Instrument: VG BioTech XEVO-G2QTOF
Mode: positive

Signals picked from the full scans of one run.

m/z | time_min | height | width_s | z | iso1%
453.639 | 2.30 | 3.3e2 | 8 | 2 | 46
181.058 | 2.30 | 2.1e2 | 8 | - | -
455.158 | 2.30 | 1.9e2 | 15 | - | -
550.129 | 2.30 | 1.8e2 | 7 | - | -
113.963 | 2.30 | 1.7e2 | 9 | - | -
322.175 | 2.30 | 1.7e2 | 11 | - | -
355.179 | 2.30 | 1.5e2 | 5 | - | -
171.990 | 2.30 | 1.3e2 | 7 | - | -
154.601 | 2.32 | 5.9e2 | 7 | - | -
132.071 | 2.32 | 5.5e2 | 7 | - | -
165.053 | 2.32 | 5.1e2 | 8 | - | -
291.171 | 2.32 | 3.7e2 | 11 | - | -
121.064 | 2.32 | 3.5e2 | 15 | - | -
143.035 | 2.32 | 2.3e2 | 4 | - | -
340.187 | 2.32 | 1.6e2 | 8 | - | -
427.155 | 2.34 | 3.3e2 | 7 | - | -
137.059 | 2.34 | 3.2e2 | 8 | - | -
112.111 | 2.34 | 3.2e2 | 10 | - | -
601.202 | 2.34 | 3.1e2 | 10 | - | -
153.593 | 2.34 | 2.6e2 | 7 | - | -
189.036 | 2.34 | 2.6e2 | 7 | - | -
132.575 | 2.34 | 2.2e2 | 8 | - | -
202.953 | 2.34 | 2.1e2 | 12 | - | -
145.082 | 2.38 | 6.9e2 | 9 | - | -
389.664 | 2.38 | 4.4e2 | 6 | - | -
270.095 | 2.38 | 3.5e2 | 8 | - | -
131.065 | 2.38 | 2.3e2 | 8 | - | -
390.159 | 2.38 | 2.3e2 | 7 | - | -
329.632 | 2.38 | 1.8e2 | 7 | - | -
427.173 | 2.38 | 1.6e2 | 8 | - | -
181.048 | 2.38 | 1.5e2 | 8 | - | -
247.090 | 2.38 | 1.3e2 | 9 | - | -
556.206 | 2.39 | 5.3e2 | 14 | 1 | 36
199.065 | 2.39 | 2.5e2 | 5 | - | -
301.109 | 2.39 | 2.3e2 | 8 | - | -
138.093 | 2.39 | 2.3e2 | 6 | - | -
147.078 | 2.39 | 1.4e2 | 9 | - | -
334.177 | 2.41 | 5.8e2 | 11 | - | -
137.023 | 2.41 | 5.5e2 | 4 | - | -
113.059 | 2.41 | 4.0e2 | 9 | - | -
221.125 | 2.42 | 5.2e2 | 4 | - | -
202.106 | 2.42 | 4.4e2 | 5 | - | -
601.190 | 2.42 | 2.0e2 | 13 | - | -
266.121 | 2.42 | 1.9e2 | 6 | - | -
388.656 | 2.42 | 1.6e2 | 8 | - | -
113.960 | 2.42 | 1.3e2 | 8 | - | -
267.131 | 2.44 | 4.5e2 | 7 | - | -
115.086 | 2.44 | 3.8e2 | 8 | - | -
87.044 | 2.44 | 3.8e2 | 4 | - | -
159.029 | 2.44 | 2.3e2 | 7 | - | -
203.138 | 2.45 | 9.0e2 | 3 | - | -
481.203 | 2.45 | 5.9e2 | 5 | - | -
126.073 | 2.45 | 3.4e2 | 4 | - | -
388.648 | 2.45 | 3.1e2 | 6 | - | -
265.120 | 2.47 | 9.2e2 | 10 | - | -
324.227 | 2.47 | 4.1e2 | 5 | - | -
388.151 | 2.47 | 3.9e2 | 13 | - | -
158.080 | 2.47 | 2.0e2 | 6 | - | -
401.153 | 2.47 | 1.6e2 | 8 | - | -
293.206 | 2.48 | 6.0e2 | 11 | - | -
660.250 | 2.48 | 4.2e2 | 9 | 1 | 28
178.049 | 2.48 | 3.7e2 | 6 | - | -
341.812 | 2.48 | 1.5e2 | 6 | - | -
455.143 | 2.48 | 1.5e2 | 10 | - | -
250.192 | 2.52 | 6.8e2 | 8 | - | -
125.566 | 2.52 | 4.8e2 | 5 | - | -
130.050 | 2.52 | 3.6e2 | 14 | - | -
359.177 | 2.52 | 3.4e2 | 6 | - | -
110.019 | 2.52 | 3.2e2 | 9 | - | -
127.037 | 2.52 | 2.9e2 | 5 | - | -
182.985 | 2.52 | 2.3e2 | 7 | - | -
247.112 | 2.52 | 2.2e2 | 5 | - | -
389.160 | 2.52 | 1.9e2 | 7 | - | -
109.029 | 2.52 | 1.3e2 | 5 | - | -
292.140 | 2.53 | 7.4e2 | 5 | - | -
583.273 | 2.53 | 5.2e2 | 6 | 1 | 37
347.811 | 2.53 | 5.2e2 | 5 | - | -
398.203 | 2.53 | 4.3e2 | 3 | - | -
147.045 | 2.53 | 3.5e2 | 9 | - | -
645.315 | 2.53 | 2.5e2 | 5 | - | -
431.192 | 2.53 | 2.3e2 | 8 | - | -
165.056 | 2.53 | 2.1e2 | 5 | - | -
362.174 | 2.53 | 2.1e2 | 4 | - | -
425.145 | 2.53 | 1.7e2 | 6 | - | -
146.117 | 2.53 | 1.5e2 | 5 | - | -
401.655 | 2.54 | 1.9e2 | 12 | - | -
169.975 | 2.54 | 1.8e2 | 22 | - | -
456.164 | 2.54 | 1.3e2 | 4 | - | -
403.171 | 2.56 | 3.5e2 | 4 | 1 | 26
206.045 | 2.56 | 7.4e2 | 3 | - | -
187.096 | 2.56 | 2.4e2 | 5 | - | -
633.228 | 2.56 | 2.0e2 | 13 | - | -
359.184 | 2.56 | 2.0e2 | 7 | - | -
268.106 | 2.56 | 1.9e2 | 6 | - | -
171.101 | 2.56 | 1.8e2 | 5 | - | -
645.327 | 2.56 | 1.5e2 | 3 | - | -
555.199 | 2.56 | 1.3e2 | 4 | - | -
180.102 | 2.57 | 7.6e2 | 4 | - | -
476.126 | 2.57 | 6.4e2 | 2 | - | -
268.777 | 2.57 | 5.7e2 | 5 | 3 | 78
